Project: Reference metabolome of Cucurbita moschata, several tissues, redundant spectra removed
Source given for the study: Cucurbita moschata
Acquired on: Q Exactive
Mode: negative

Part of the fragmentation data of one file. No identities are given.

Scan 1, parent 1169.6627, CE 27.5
990.546 [100]
339.197 [94]
353.668 [92]
514.496 [90]
155.898 [85]

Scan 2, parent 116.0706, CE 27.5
73.028 [100]
116.071 [15]
99.008 [8]

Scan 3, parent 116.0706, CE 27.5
116.071 [100]
73.028 [95]
99.925 [17]
99.008 [8]
59.012 [2]
71.049 [2]
71.012 [2]
71.046 [1]

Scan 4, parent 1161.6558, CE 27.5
279.233 [100]
507.273 [79]
152.995 [16]
280.236 [6]
508.276 [5]
227.032 [2]
245.043 [1]
171.006 [1]

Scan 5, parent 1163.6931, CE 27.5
325.184 [100]
197.027 [27]
326.187 [6]
183.011 [4]
230.025 [4]
198.034 [2]
211.042 [1]

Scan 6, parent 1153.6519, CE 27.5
325.183 [100]
311.168 [57]
481.259 [56]
339.200 [51]
312.171 [41]
259.209 [30]
731.294 [29]
939.680 [29]
106.884 [28]
536.718 [23]
93.905 [22]

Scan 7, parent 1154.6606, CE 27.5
476.278 [100]
171.006 [22]
152.995 [21]
96.968 [7]
477.281 [5]
402.242 [3]
277.217 [1]

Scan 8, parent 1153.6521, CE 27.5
325.184 [100]
827.467 [37]
481.258 [29]
326.190 [24]
826.462 [24]
183.011 [23]
197.028 [18]
80.964 [15]
311.169 [15]
245.043 [13]
819.191 [13]
965.493 [13]
327.181 [12]
538.839 [12]
504.512 [11]
152.995 [11]
187.883 [10]
88.942 [9]

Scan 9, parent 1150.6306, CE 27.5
474.262 [100]
171.006 [23]
152.995 [23]
96.968 [8]
475.266 [4]
400.225 [3]

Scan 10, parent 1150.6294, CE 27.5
277.217 [100]
474.263 [63]
278.221 [5]
475.266 [4]
214.048 [3]
140.011 [2]
152.995 [2]
171.006 [1]
196.038 [1]

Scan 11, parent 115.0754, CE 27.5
73.039 [100]
115.075 [77]
89.013 [67]
74.023 [35]
65.013 [27]
71.049 [10]
58.028 [7]
59.012 [5]
97.930 [5]
71.013 [4]
72.044 [4]
64.018 [4]
97.028 [2]
57.008 [2]
99.925 [2]
88.018 [2]
97.064 [2]
87.008 [1]

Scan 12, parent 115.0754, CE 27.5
115.075 [100]
73.039 [70]
89.013 [50]
74.023 [30]
65.013 [17]
71.049 [7]
64.018 [4]
97.930 [4]
59.012 [4]
72.044 [3]
58.028 [2]

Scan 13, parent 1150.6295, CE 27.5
277.217 [100]
474.263 [92]
196.037 [11]
140.011 [7]
475.266 [4]
278.221 [4]
214.048 [3]
152.995 [2]
122.000 [1]

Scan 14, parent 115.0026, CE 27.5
71.013 [100]
115.003 [9]
72.016 [3]
87.008 [3]
59.013 [2]
74.023 [1]

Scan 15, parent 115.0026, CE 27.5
71.013 [100]
115.003 [18]
59.013 [7]
72.016 [5]
74.023 [4]
71.049 [4]

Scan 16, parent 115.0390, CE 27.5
73.039 [100]
115.039 [24]
74.023 [24]
71.049 [21]
89.013 [12]
59.012 [11]
71.013 [7]
65.013 [6]
72.044 [3]
72.008 [3]
87.007 [3]
58.028 [3]
87.932 [2]
96.992 [2]
98.886 [2]

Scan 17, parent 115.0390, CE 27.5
73.039 [100]
74.023 [20]
71.049 [18]
115.039 [16]
59.013 [11]
89.013 [10]
71.013 [7]
65.013 [6]
58.028 [3]
97.028 [3]
72.044 [3]
87.044 [2]

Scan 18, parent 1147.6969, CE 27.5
325.184 [100]
183.011 [31]
326.187 [5]
119.049 [1]
184.018 [1]
197.027 [1]

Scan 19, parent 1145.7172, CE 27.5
339.200 [100]
183.011 [33]
340.203 [5]
197.027 [1]
170.003 [1]
119.049 [1]

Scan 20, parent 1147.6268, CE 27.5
559.188 [100]
577.199 [31]
397.135 [22]
101.023 [21]
837.413 [21]
89.023 [15]
277.217 [13]
113.023 [12]
415.146 [11]
87.008 [8]
125.023 [8]
161.045 [8]
560.192 [7]
85.028 [6]
179.055 [6]
253.093 [5]
235.082 [4]
119.034 [4]

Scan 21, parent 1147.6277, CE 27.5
559.188 [100]
309.207 [42]
577.199 [31]
837.412 [21]
397.135 [21]
101.023 [19]
89.023 [14]
277.217 [12]
113.023 [12]
291.197 [11]
415.146 [11]
161.045 [8]
560.191 [7]
125.023 [7]
87.008 [6]
179.055 [6]
85.028 [6]
253.093 [5]

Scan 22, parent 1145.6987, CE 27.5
327.217 [100]
307.191 [66]
289.181 [58]
253.093 [40]
291.197 [32]
171.102 [30]
309.207 [27]
209.118 [18]
325.202 [16]
211.133 [16]
235.082 [16]
245.191 [12]
165.128 [12]
853.496 [9]
563.307 [9]
229.144 [9]
197.117 [8]
85.028 [8]

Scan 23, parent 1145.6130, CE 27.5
309.207 [100]
211.133 [62]
817.386 [60]
207.102 [51]
225.113 [41]
397.135 [36]
799.376 [32]
291.197 [32]
171.102 [25]
818.392 [20]
209.118 [19]
97.028 [16]
101.023 [16]
89.023 [15]
197.118 [15]
623.252 [15]
109.065 [15]
415.146 [14]

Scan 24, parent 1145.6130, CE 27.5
309.207 [100]
211.133 [62]
817.386 [60]
207.102 [51]
225.113 [41]
397.135 [36]
799.376 [32]
291.197 [32]
171.102 [25]
818.392 [20]
209.118 [19]
97.028 [16]
101.023 [16]
89.023 [15]
197.118 [15]
623.252 [15]
109.065 [15]
415.146 [14]

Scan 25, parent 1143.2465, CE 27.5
300.027 [100]
505.099 [99]
271.025 [55]
255.030 [27]
301.034 [21]
243.030 [9]
506.102 [6]
151.003 [6]
272.029 [4]
445.078 [4]
227.034 [4]
178.998 [4]
593.151 [3]
299.020 [3]
254.022 [2]
285.041 [2]
163.003 [2]
256.034 [2]

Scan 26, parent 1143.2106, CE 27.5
535.109 [100]
519.114 [80]
314.043 [55]
299.020 [54]
315.014 [44]
330.038 [44]
271.025 [42]
315.050 [23]
287.020 [22]
331.045 [20]
313.035 [15]
285.040 [11]
165.018 [10]
316.021 [9]
520.118 [8]
536.112 [7]
300.025 [7]
243.030 [6]

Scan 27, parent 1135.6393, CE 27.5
481.257 [100]
245.043 [47]
152.995 [43]
78.958 [31]
253.217 [21]
171.006 [10]
482.260 [7]
227.032 [2]
96.968 [2]
325.183 [1]

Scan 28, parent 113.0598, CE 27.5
85.028 [100]
113.060 [80]
71.024 [36]
57.033 [34]
72.008 [31]
68.994 [21]
96.008 [17]
86.024 [15]
58.028 [14]
84.021 [13]
55.018 [8]
69.033 [7]
71.012 [7]
83.013 [6]
72.992 [6]
95.951 [5]
68.013 [4]
86.032 [4]

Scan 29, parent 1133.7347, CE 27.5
293.212 [100]
327.217 [50]
253.092 [33]
171.102 [13]
275.201 [13]
235.082 [11]
529.301 [8]
235.170 [7]
563.307 [6]
195.138 [6]
297.153 [6]
211.133 [6]
294.215 [6]
603.427 [5]
101.023 [5]
223.133 [5]
309.207 [4]
545.296 [4]

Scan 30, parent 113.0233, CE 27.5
85.028 [100]
57.033 [34]
113.023 [23]
84.020 [20]
55.018 [10]
83.012 [6]
71.013 [5]
86.032 [5]
70.085 [5]
95.013 [4]
72.008 [4]
69.033 [4]
86.024 [3]
67.018 [3]
58.028 [2]
58.036 [2]
68.994 [2]
72.992 [2]

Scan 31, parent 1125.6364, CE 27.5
353.215 [100]
1125.624 [97]
930.805 [86]
751.398 [72]
380.020 [69]
344.831 [63]
113.949 [62]

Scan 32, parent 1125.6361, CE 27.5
983.286 [100]
991.994 [100]
683.468 [90]
573.253 [87]
464.222 [83]

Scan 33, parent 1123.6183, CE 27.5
277.217 [100]
445.236 [50]
78.958 [6]
278.221 [5]
185.021 [4]
110.984 [4]
446.239 [3]
152.995 [1]

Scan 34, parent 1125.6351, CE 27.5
277.217 [100]
445.236 [85]
78.958 [19]
167.011 [11]
110.984 [11]
278.220 [6]
446.239 [5]
185.021 [4]

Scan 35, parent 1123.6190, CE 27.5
277.217 [100]
445.236 [49]
78.958 [7]
185.021 [4]
110.984 [4]
278.221 [4]
446.239 [2]
167.011 [1]

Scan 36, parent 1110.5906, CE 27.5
593.273 [100]
152.995 [78]
78.958 [51]
277.217 [26]
241.012 [11]
431.220 [11]
96.968 [10]
594.276 [5]
315.049 [4]
171.006 [4]
150.979 [2]
533.254 [2]
223.001 [2]
278.220 [1]
413.210 [1]
474.263 [1]

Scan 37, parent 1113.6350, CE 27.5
152.995 [100]
78.958 [71]
433.236 [35]
96.968 [8]
171.006 [4]
150.979 [3]
434.239 [2]
279.232 [1]

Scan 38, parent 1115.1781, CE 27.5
521.093 [100]
505.099 [63]
271.025 [54]
300.027 [49]
316.022 [48]
317.029 [20]
301.034 [18]
299.020 [17]
255.029 [16]
287.020 [14]
243.030 [9]
522.097 [9]
151.003 [8]
165.990 [8]
178.998 [7]
506.103 [7]
139.003 [7]
110.000 [5]

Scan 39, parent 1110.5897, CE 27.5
593.273 [100]
152.995 [61]
78.958 [48]
277.217 [31]
241.012 [16]
431.220 [10]
96.968 [9]
594.277 [5]
315.049 [5]
150.979 [2]
171.006 [2]
278.220 [2]
413.210 [2]
223.000 [1]

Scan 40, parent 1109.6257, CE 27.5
325.184 [100]
197.027 [24]
183.011 [21]
339.200 [21]
326.187 [12]
311.169 [10]
1109.625 [10]
78.957 [8]
191.019 [8]
171.101 [8]
914.926 [7]
152.995 [6]
1066.263 [6]
293.214 [6]
852.828 [6]
732.585 [5]
262.733 [5]
452.878 [5]

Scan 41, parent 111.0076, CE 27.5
111.008 [100]
67.018 [55]
70.103 [13]
68.013 [8]
83.013 [5]
85.028 [3]
68.021 [3]
50.895 [2]

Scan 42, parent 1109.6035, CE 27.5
78.958 [100]
152.995 [99]
431.220 [31]
96.968 [10]
150.979 [3]
171.006 [3]
432.223 [1]

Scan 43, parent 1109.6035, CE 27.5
152.995 [100]
78.958 [67]
431.220 [54]
96.968 [5]
171.006 [3]
432.224 [3]
150.979 [2]
277.218 [1]

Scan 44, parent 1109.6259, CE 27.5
325.184 [100]
326.187 [23]
197.027 [19]
183.011 [13]
78.958 [3]
198.032 [3]
184.017 [2]
230.025 [2]
216.010 [2]
339.198 [2]
327.185 [1]
578.214 [1]
85.028 [1]
611.856 [1]
293.212 [1]
592.140 [1]
636.063 [1]
322.025 [1]

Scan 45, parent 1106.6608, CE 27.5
255.233 [100]
452.278 [72]
78.958 [14]
196.037 [8]
453.282 [5]
140.011 [5]
256.236 [4]
214.048 [2]
152.995 [2]

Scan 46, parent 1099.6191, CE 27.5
277.217 [100]
445.236 [80]
78.958 [13]
167.011 [8]
110.984 [7]
278.221 [5]
446.239 [4]
185.021 [4]
152.995 [1]

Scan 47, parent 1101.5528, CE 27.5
595.289 [100]
152.995 [60]
78.958 [42]
279.233 [42]
241.012 [16]
596.292 [8]
96.968 [8]
223.001 [7]
315.049 [6]
280.236 [3]
171.006 [2]
277.217 [1]
259.022 [1]
431.221 [1]
433.235 [1]

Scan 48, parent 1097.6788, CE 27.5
504.310 [100]
279.233 [82]
78.958 [15]
505.313 [8]
224.069 [7]
280.236 [5]
476.278 [3]
578.346 [3]
152.995 [2]
579.283 [2]
168.042 [2]
242.079 [2]

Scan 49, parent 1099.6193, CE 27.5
277.217 [100]
445.236 [53]
78.958 [7]
278.220 [5]
110.984 [4]
185.021 [4]
446.241 [4]
167.011 [2]

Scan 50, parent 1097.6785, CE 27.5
279.233 [100]
504.310 [83]
505.313 [6]
78.958 [6]
280.236 [5]
578.347 [3]
242.079 [2]
152.995 [2]
168.042 [1]
224.069 [1]

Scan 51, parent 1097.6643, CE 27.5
209.118 [100]
309.207 [74]
291.197 [30]
197.118 [16]
227.128 [15]
253.093 [13]
445.208 [5]
171.102 [5]
235.082 [5]
97.028 [5]
211.133 [5]
310.211 [4]
163.112 [4]
165.128 [4]
545.296 [4]
83.049 [3]
210.121 [3]
111.080 [3]

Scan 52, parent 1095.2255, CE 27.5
503.120 [100]
283.025 [75]
299.056 [65]
255.030 [52]
298.048 [49]
284.032 [22]
227.034 [14]
504.122 [7]
256.036 [5]
300.059 [3]
211.040 [2]
228.041 [2]
183.045 [1]
243.066 [1]
165.018 [1]
110.000 [1]

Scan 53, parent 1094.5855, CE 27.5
577.269 [100]
80.964 [32]
277.217 [19]
225.007 [15]
502.294 [12]
94.980 [8]
474.263 [8]
164.986 [8]
503.298 [7]
578.272 [6]
79.956 [5]
78.958 [5]
152.985 [4]
148.990 [3]
278.221 [3]
122.975 [3]
134.975 [3]
299.044 [3]

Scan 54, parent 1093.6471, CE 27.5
502.294 [100]
277.217 [70]
78.958 [17]
224.069 [8]
503.297 [5]
278.221 [3]
152.995 [3]
577.268 [3]
168.042 [2]
576.330 [2]
242.080 [2]

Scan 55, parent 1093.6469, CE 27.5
277.217 [100]
502.294 [88]
78.958 [7]
503.297 [5]
278.220 [4]
242.080 [3]
576.331 [3]
152.995 [2]
168.042 [2]
224.069 [1]

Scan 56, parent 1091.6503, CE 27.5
152.995 [100]
78.958 [72]
409.236 [71]
96.968 [5]
410.239 [4]
150.980 [2]
255.232 [2]
171.006 [2]
153.998 [1]

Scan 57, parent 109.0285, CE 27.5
67.029 [100]
109.028 [81]
82.029 [20]
58.028 [11]
68.013 [5]
50.002 [5]
66.034 [4]
65.013 [4]
68.032 [3]
91.018 [2]
81.033 [2]
66.008 [1]
64.018 [1]
68.024 [1]
79.029 [1]

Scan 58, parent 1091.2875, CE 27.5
85.028 [100]
191.019 [75]
623.162 [57]
467.119 [29]
314.043 [28]
299.020 [27]
147.029 [19]
111.008 [16]
271.025 [15]
315.050 [13]
129.018 [11]
173.008 [11]
209.030 [8]
370.054 [4]
624.165 [4]
165.018 [3]
83.013 [3]
84.020 [3]

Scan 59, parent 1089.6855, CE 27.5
255.233 [100]
483.273 [83]
152.995 [15]
78.958 [10]
484.279 [5]
256.236 [4]
227.032 [2]
171.006 [1]
245.043 [1]
583.196 [1]
279.234 [1]

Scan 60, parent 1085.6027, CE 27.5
152.995 [100]
78.958 [71]
431.220 [62]
96.968 [6]
432.223 [4]
171.006 [2]
150.979 [2]
277.217 [2]
